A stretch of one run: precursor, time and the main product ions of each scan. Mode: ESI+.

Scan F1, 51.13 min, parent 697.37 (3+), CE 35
mz,intensity
441.36,66
554.49,21
572.04,22
580.88,46
630.56,88
637.51,25
662.07,23
670.12,24
677.46,25
678.61,45
679.43,100
680.28,36
760.10,29
769.26,27
770.63,20
825.70,92
831.60,44
898.91,22

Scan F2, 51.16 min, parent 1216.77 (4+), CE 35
mz,intensity
1095.41,51
1121.31,84
1153.16,52
1171.79,54
1183.28,55
1189.72,50
1194.70,52
1198.34,100
1199.08,68
1201.60,53
1287.90,58
1310.37,47
1320.55,47
1394.46,66
1433.49,65
1434.68,48
1507.71,55
1823.96,46

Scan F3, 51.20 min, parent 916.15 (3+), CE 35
mz,intensity
416.27,7
544.40,7
780.51,8
845.32,6
898.21,8
961.02,9
961.82,7
992.49,7
1027.21,4
1102.35,18
1166.27,5
1217.94,6
1230.38,20
1231.36,6
1286.98,100
1287.79,23
1432.67,5
1433.68,5

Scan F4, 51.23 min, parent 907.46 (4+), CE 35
mz,intensity
763.26,6
780.43,42
781.56,7
833.66,12
834.33,14
857.62,13
889.43,7
943.51,9
950.16,100
1057.64,9
1111.71,5
1128.56,9
1144.35,18
1200.86,21
1201.51,6
1250.44,22
1285.74,5
1343.36,6

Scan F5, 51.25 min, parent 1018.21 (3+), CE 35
mz,intensity
616.73,33
716.45,28
726.53,61
806.41,73
863.04,65
912.37,100
942.83,33
1001.24,26
1001.96,29
1165.54,69
1169.99,26
1232.77,90
1233.92,26
1282.76,35
1290.98,26
1348.52,44
1824.17,66
1824.95,27

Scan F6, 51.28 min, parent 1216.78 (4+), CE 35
mz,intensity
1110.88,46
1138.04,44
1151.38,44
1163.72,43
1172.92,49
1179.46,38
1186.98,48
1196.30,39
1198.43,100
1199.60,46
1290.33,86
1310.35,95
1337.51,38
1496.08,50
1501.37,35
1604.75,48
1709.97,44
1880.49,36

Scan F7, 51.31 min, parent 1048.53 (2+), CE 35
mz,intensity
865.94,16
944.36,15
997.86,20
1006.65,17
1018.16,17
1019.66,17
1020.76,27
1029.75,100
1030.70,23
1033.99,21
1165.81,16
1166.57,26
1187.79,21
1209.51,19
1295.63,13
1321.61,22
1536.79,16
1836.80,15

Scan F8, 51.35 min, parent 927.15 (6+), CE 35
mz,intensity
758.51,58
780.19,70
858.66,44
882.29,51
900.44,42
903.91,85
957.63,44
968.44,61
996.81,41
1001.04,55
1110.60,53
1138.46,61
1144.01,59
1179.46,47
1182.21,42
1196.96,71
1201.22,100
1297.11,47

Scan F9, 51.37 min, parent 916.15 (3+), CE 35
mz,intensity
416.25,7
544.54,10
780.36,10
844.91,5
898.18,8
899.32,4
961.31,8
1043.64,5
1102.54,23
1156.82,4
1166.52,6
1191.57,5
1230.50,23
1231.36,5
1278.65,7
1287.23,100
1432.59,8

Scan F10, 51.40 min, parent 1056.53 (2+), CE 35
mz,intensity
423.36,19
494.43,30
736.48,20
817.38,37
946.30,40
966.49,84
1024.92,19
1038.59,53
1039.62,48
1040.55,30
1146.53,23
1166.66,68
1167.79,27
1278.13,20
1295.81,100
1296.69,41
1536.74,29
1689.98,23

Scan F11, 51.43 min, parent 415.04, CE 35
mz,intensity
327.01,100
344.79,6
396.19,6
396.99,13

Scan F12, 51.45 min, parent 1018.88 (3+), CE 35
mz,intensity
726.59,60
829.61,71
862.86,45
942.76,59
988.14,49
996.90,42
1000.54,74
1048.30,52
1056.22,45
1057.04,49
1113.47,46
1169.27,43
1204.41,49
1232.77,48
1233.78,42
1294.52,48
1348.61,100
1823.98,46

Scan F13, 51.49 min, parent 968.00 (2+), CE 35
mz,intensity
457.30,57
556.39,17
627.45,11
741.46,67
854.46,40
897.39,15
950.55,20
1038.66,21
1063.48,13
1081.46,40
1176.47,11
1194.45,56
1379.57,27
1461.61,13
1478.58,100
1479.65,20
1641.71,21
1788.71,12

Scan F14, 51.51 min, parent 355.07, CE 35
mz,intensity
267.03,100
284.84,16
338.96,4

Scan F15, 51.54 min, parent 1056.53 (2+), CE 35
mz,intensity
423.33,36
494.29,43
845.43,25
865.54,25
930.54,25
946.32,32
966.57,50
980.64,38
983.57,32
1037.64,33
1166.81,66
1180.68,26
1295.74,100
1309.65,42
1310.71,28
1670.07,32
1687.73,58
1852.87,44

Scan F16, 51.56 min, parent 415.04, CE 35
mz,intensity
326.97,100
344.72,8
396.29,7
397.08,11

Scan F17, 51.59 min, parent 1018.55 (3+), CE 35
mz,intensity
726.61,75
830.78,34
862.89,59
912.31,90
938.83,34
943.66,35
1001.42,93
1048.67,35
1116.18,54
1165.62,66
1205.81,38
1217.18,33
1232.79,72
1233.99,44
1290.91,58
1308.31,44
1347.96,37
1823.78,100

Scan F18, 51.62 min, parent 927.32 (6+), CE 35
mz,intensity
758.43,68
780.24,67
858.72,43
882.21,73
896.74,48
900.24,62
904.40,57
957.58,43
972.88,77
1008.56,48
1009.38,51
1110.68,44
1129.72,92
1138.49,50
1144.33,51
1158.46,50
1197.01,100
1201.52,92

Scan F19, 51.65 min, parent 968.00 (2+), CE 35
mz,intensity
457.36,56
556.52,13
741.42,54
854.56,33
950.23,24
991.21,10
1038.61,17
1081.33,43
1085.77,10
1151.60,18
1194.52,47
1195.55,14
1379.81,29
1460.61,17
1478.59,100
1479.74,43
1641.66,16
1788.93,15

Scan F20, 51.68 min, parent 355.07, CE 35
mz,intensity
267.04,100
284.88,15

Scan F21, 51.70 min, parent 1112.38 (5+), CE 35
mz,intensity
758.49,38
958.89,100
959.71,41
1053.34,65
1171.68,55
1196.31,72
1197.18,39
1201.46,54
1202.27,39
1224.70,72
1225.46,86
1251.32,48
1253.27,37
1281.94,66
1333.96,37
1343.54,45
1437.31,53
1438.30,56

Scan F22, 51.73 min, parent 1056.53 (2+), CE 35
mz,intensity
494.49,29
817.45,38
865.31,35
946.40,46
966.48,66
967.30,26
1020.86,27
1035.59,27
1038.78,36
1040.73,28
1146.61,32
1166.69,85
1167.71,27
1295.73,100
1296.84,45
1408.76,44
1689.81,25
1853.70,29

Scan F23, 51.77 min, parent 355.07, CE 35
mz,intensity
266.99,100
285.00,16
337.08,5

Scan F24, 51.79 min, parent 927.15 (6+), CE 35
mz,intensity
758.47,51
780.20,71
845.62,32
858.35,41
881.99,40
900.37,46
903.90,100
957.77,42
968.06,42
972.76,42
1110.80,40
1129.61,34
1138.34,36
1157.85,61
1196.82,53
1200.95,33
1201.62,80
1296.53,38

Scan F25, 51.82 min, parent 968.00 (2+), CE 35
mz,intensity
457.34,63
741.47,78
766.26,16
854.53,60
898.28,16
919.92,17
949.70,35
950.63,44
951.65,19
1038.86,17
1081.37,29
1151.77,25
1176.24,20
1194.40,53
1379.71,28
1478.60,100
1479.69,48
1641.56,34

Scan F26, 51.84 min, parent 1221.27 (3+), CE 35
mz,intensity
780.36,67
1044.72,42
1057.60,37
1103.60,34
1128.47,77
1152.38,34
1180.32,73
1199.51,42
1202.55,29
1267.40,77
1274.55,29
1337.73,48
1360.47,40
1432.82,29
1439.91,43
1441.18,100
1571.01,34
1742.90,45

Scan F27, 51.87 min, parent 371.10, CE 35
mz,intensity
257.06,6
258.98,7
277.01,12
282.14,5
283.11,6
329.87,7
352.94,24
355.07,100

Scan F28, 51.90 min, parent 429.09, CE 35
mz,intensity
341.07,100
358.63,9
411.15,7

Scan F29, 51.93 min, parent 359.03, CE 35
mz,intensity
268.04,4
269.03,13
270.08,19
271.03,7
315.12,4
326.98,8
340.98,100
343.00,6

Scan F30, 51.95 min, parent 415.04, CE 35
mz,intensity
326.98,100
344.60,9
396.26,9
397.20,12
399.11,5

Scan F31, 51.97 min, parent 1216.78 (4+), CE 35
mz,intensity
1089.65,51
1096.51,30
1181.96,49
1195.87,52
1197.78,33
1199.17,84
1202.04,38
1256.96,31
1332.75,35
1365.94,71
1381.85,100
1396.70,28
1402.42,31
1433.97,45
1468.12,65
1510.86,75
1551.03,37
1614.84,32

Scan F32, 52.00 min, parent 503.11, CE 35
mz,intensity
221.07,7
264.89,5
281.06,100
298.23,5
298.90,6
341.15,12
389.02,9
409.23,5
415.12,28
443.93,4
462.05,5
484.38,21
485.18,15

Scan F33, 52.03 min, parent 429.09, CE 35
mz,intensity
318.95,4
340.98,100
358.73,7
410.35,4
411.08,6

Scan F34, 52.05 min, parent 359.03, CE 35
mz,intensity
268.01,4
269.14,15
269.97,17
271.10,13
318.02,10
327.07,12
340.93,100
343.16,4

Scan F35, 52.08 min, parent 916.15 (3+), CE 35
mz,intensity
416.33,6
544.44,9
545.38,6
780.66,7
839.60,6
899.58,5
904.31,6
961.06,12
983.16,10
992.57,6
1102.44,21
1166.40,9
1218.24,6
1230.61,26
1286.67,20
1287.33,100
1432.71,7
1433.80,7

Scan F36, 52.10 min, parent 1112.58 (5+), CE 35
mz,intensity
758.54,33
878.33,27
951.21,28
958.55,27
959.24,58
1008.72,32
1053.10,100
1167.01,27
1171.38,34
1189.17,27
1192.96,26
1196.13,28
1202.04,28
1224.90,40
1253.07,28
1334.42,27
1398.08,27
1437.23,33

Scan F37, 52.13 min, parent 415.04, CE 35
mz,intensity
326.49,10
327.10,100
344.87,9
396.04,8
397.06,18

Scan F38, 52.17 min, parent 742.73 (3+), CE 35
mz,intensity
401.30,30
530.41,66
590.51,28
601.47,33
637.88,37
673.68,32
682.43,42
804.67,30
849.03,70
863.55,76
904.78,26
913.57,60
934.65,78
961.07,46
970.22,100
1017.69,91
1026.46,90
1027.22,78

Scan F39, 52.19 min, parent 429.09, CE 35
mz,intensity
341.05,100
358.07,4
358.73,8
410.54,8
411.21,7

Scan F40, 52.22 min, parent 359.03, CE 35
mz,intensity
269.06,18
270.03,20
271.08,9
287.07,4
299.00,6
313.16,5
317.90,8
326.94,9
339.05,6
340.50,29
341.11,100
343.15,5
358.73,9

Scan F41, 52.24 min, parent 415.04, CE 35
mz,intensity
320.91,6
326.98,100
344.78,11
396.07,6
397.01,13

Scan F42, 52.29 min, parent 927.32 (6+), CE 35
mz,intensity
758.42,44
780.34,69
858.62,60
900.39,55
903.88,48
964.55,41
968.23,48
968.94,47
973.00,44
991.48,45
996.89,57
1138.42,83
1179.59,63
1181.84,39
1192.44,40
1196.98,73
1201.45,100
1296.89,52

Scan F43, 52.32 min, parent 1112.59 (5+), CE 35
mz,intensity
958.98,39
1143.12,22
1171.56,56
1196.40,49
1201.53,39
1221.46,23
1224.63,41
1225.30,65
1248.65,24
1251.48,23
1253.35,100
1282.44,42
1289.27,29
1334.74,26
1338.23,22
1343.54,22
1437.63,23
1438.59,27

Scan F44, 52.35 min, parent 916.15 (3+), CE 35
mz,intensity
780.40,23
844.90,9
853.12,14
897.78,11
899.18,15
955.81,10
961.18,24
1075.04,12
1101.83,18
1102.85,10
1166.06,10
1191.94,9
1217.75,10
1230.39,25
1266.48,13
1286.87,100
1288.02,10
1432.82,11

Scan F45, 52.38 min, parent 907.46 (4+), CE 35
mz,intensity
780.45,39
800.65,9
833.80,23
856.95,8
857.72,11
871.24,9
889.06,27
894.47,9
943.61,10
950.10,100
1128.68,11
1144.08,16
1200.77,26
1201.40,10
1250.48,23
1286.28,17
1343.24,8
1424.66,13

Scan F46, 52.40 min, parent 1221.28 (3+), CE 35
mz,intensity
780.56,100
1049.85,39
1057.59,36
1128.55,73
1129.56,34
1157.40,33
1181.04,35
1191.03,87
1201.81,53
1267.02,74
1302.85,53
1331.43,34
1431.94,43
1441.19,90
1455.57,37
1570.86,38
1687.64,42
1693.30,31

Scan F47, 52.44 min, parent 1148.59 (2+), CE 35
mz,intensity
811.55,24
831.42,19
848.29,15
944.60,17
961.30,15
981.58,100
1057.59,14
1074.53,34
1094.68,54
1222.67,59
1298.61,19
1315.69,67
1316.73,17
1335.67,52
1448.72,52
1485.77,16
1814.77,16
1961.82,17

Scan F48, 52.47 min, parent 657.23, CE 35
mz,intensity
204.11,39
274.07,35
292.10,19
366.14,100
521.19,7
543.13,10
598.04,12
608.24,15
610.74,7
612.98,12
620.38,7
637.09,6
638.22,18
639.15,55
640.26,15
641.29,8
644.98,7
647.62,9

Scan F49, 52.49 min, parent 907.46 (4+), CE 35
mz,intensity
712.08,8
763.28,10
780.29,47
833.89,33
839.28,9
857.51,21
889.63,9
943.29,9
950.16,100
1057.60,11
1111.60,13
1128.62,9
1144.48,24
1200.96,23
1250.18,14
1251.04,12
1343.32,13
1424.32,10

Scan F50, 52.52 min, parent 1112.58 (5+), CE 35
mz,intensity
958.68,40
959.39,26
1053.26,27
1171.78,42
1196.39,35
1201.56,52
1224.89,100
1225.58,32
1253.04,36
1253.77,33
1266.52,21
1281.97,49
1332.37,27
1334.47,34
1335.66,34
1343.96,31
1428.56,19
1437.70,24

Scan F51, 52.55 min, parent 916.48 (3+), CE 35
mz,intensity
416.26,10
780.40,9
898.04,8
898.91,9
961.23,14
962.15,9
1046.70,10
1102.23,27
1111.79,7
1140.61,11
1166.81,8
1230.08,12
1230.83,28
1267.58,7
1278.29,8
1286.56,42
1287.48,100
1432.60,11

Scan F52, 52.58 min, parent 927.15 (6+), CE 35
mz,intensity
758.48,32
780.27,57
853.98,30
858.59,35
882.37,31
900.37,58
903.89,82
908.86,31
968.31,32
972.73,53
990.85,39
996.48,36
1129.68,42
1144.38,39
1179.62,41
1182.02,30
1196.86,38
1201.39,100

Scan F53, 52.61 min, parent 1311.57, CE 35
mz,intensity
745.40,29
794.54,33
1027.02,37
1040.86,38
1118.88,76
1142.52,60
1176.22,40
1196.71,50
1214.69,74
1248.42,39
1257.10,70
1274.48,31
1276.77,57
1290.82,100
1293.83,62
1294.79,52
1295.71,36
1297.51,57

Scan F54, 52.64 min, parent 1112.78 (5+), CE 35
mz,intensity
958.91,50
1009.58,29
1045.82,42
1053.14,100
1171.48,59
1191.75,44
1196.62,60
1201.07,56
1201.84,34
1224.82,53
1225.44,85
1249.35,34
1253.96,47
1259.26,37
1332.10,34
1338.18,43
1343.77,34
1437.66,68

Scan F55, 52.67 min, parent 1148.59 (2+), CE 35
mz,intensity
811.56,20
961.54,18
981.54,100
982.50,23
1057.82,19
1074.43,20
1092.09,17
1094.72,40
1121.97,32
1133.78,18
1196.29,18
1223.18,17
1263.50,22
1315.69,54
1316.45,26
1335.60,51
1448.91,32
1744.07,21

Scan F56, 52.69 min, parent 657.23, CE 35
mz,intensity
204.03,21
274.19,33
292.14,9
366.22,100
520.95,10
542.11,10
563.10,10
564.12,17
597.93,24
613.05,11
619.23,14
621.00,19
635.18,12
636.28,10
637.01,12
638.34,29
639.18,73
645.87,12

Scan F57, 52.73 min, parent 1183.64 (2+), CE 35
mz,intensity
742.26,5
841.39,10
922.63,5
940.45,11
954.60,13
1032.62,8
1035.46,15
1053.38,19
1054.58,6
1122.91,4
1127.62,4
1313.69,100
1314.75,33
1426.89,34
1427.99,14
1525.94,9
1883.07,4

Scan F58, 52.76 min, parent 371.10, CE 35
mz,intensity
257.20,4
277.01,6
282.14,4
330.04,5
353.00,20
355.08,100

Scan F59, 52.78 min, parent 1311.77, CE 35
mz,intensity
763.30,18
871.94,16
949.46,19
1026.18,41
1029.71,50
1109.28,24
1128.02,26
1137.95,33
1184.13,19
1188.07,19
1223.68,20
1233.69,29
1274.50,19
1275.27,33
1280.89,30
1290.28,67
1291.62,100
1292.48,48

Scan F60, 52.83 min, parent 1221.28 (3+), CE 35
mz,intensity
780.44,45
904.45,43
943.51,39
1079.66,53
1128.55,46
1191.70,40
1202.89,40
1206.12,64
1252.11,58
1275.06,100
1291.90,63
1316.22,55
1432.80,56
1438.80,47
1441.08,43
1498.65,53
1613.37,47
1798.16,41

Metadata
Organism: Homo sapiens
Instrument: Thermo LTQ XL
Preparation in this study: Sweat pooled, frozen, lyophilized; SDS-PAGE in 2 gels (175 ug peptides or 2 ug protein), slices excised, in-gel digested, reversed-phase nanoLC-MS/MS (Easy-Spray PepMap) on LTQ XL.
This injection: method: gel loaded with 2ug_Protein; treatment: exercise on treadmill; material: sweat; fraction: gel slice D
Title: The in-gel proteomic characterization of exercise-induced sweat - (part III)
